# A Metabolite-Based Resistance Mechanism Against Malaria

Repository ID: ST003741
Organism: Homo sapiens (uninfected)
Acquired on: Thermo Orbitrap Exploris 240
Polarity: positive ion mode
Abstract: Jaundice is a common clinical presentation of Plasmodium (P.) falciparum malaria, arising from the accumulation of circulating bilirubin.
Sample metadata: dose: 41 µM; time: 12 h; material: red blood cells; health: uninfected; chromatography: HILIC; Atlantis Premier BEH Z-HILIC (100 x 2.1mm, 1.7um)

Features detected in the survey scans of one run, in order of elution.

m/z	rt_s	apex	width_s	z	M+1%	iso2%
723.1912	850	9.1e4	14	-	-	-
757.6508	850	8.3e4	6	-	-	-
890.2327	850	8.0e4	9	-	-	-
891.4689	850	7.9e4	6	-	-	-
291.1295	850	7.6e4	6	-	-	-
850.2232	850	7.2e4	19	-	-	-
888.0570	850	6.9e4	13	-	-	-
802.6823	850	6.3e4	7	-	-	-
319.1606	851	3.5e5	6	1	13	-
800.3672	851	8.9e4	16	-	-	-
846.1639	851	7.5e4	6	2	129	-
798.1040	852	9.1e4	22	-	-	-
797.6330	852	6.4e4	19	-	-	-
794.8428	852	6.0e4	13	-	-	-
805.6346	853	1.0e5	6	-	-	-
841.9977	853	9.9e4	5	-	-	-
891.6455	853	9.6e4	39	-	-	-
844.7197	853	8.9e4	7	-	-	-
850.3913	853	7.5e4	16	-	-	-
849.0532	853	6.2e4	10	-	-	-
886.3488	853	8.9e4	8	-	-	-
840.1105	853	6.0e4	15	-	-	-
858.2824	854	1.2e5	5	-	-	-
892.8800	854	1.1e5	26	-	-	-
839.2200	854	6.7e4	12	2	96	-
844.6634	854	6.1e4	10	-	-	-
892.1761	855	1.4e5	6	-	-	-
843.0547	855	9.6e4	6	-	-	-
838.6088	855	7.2e4	6	-	-	-
882.3517	855	6.9e4	7	-	-	-
797.5792	856	1.0e5	6	-	-	-
799.9965	856	9.2e4	13	-	-	-
838.6658	856	8.5e4	5	-	-	-
796.1570	856	8.4e4	8	-	-	-
891.5265	856	8.2e4	23	-	-	-
847.0539	856	8.1e4	11	-	-	-
842.1661	857	1.3e5	26	1	55	-
894.4083	857	1.3e5	4	-	-	-
798.4211	857	1.0e5	19	-	-	-
885.4667	857	8.5e4	11	-	-	-
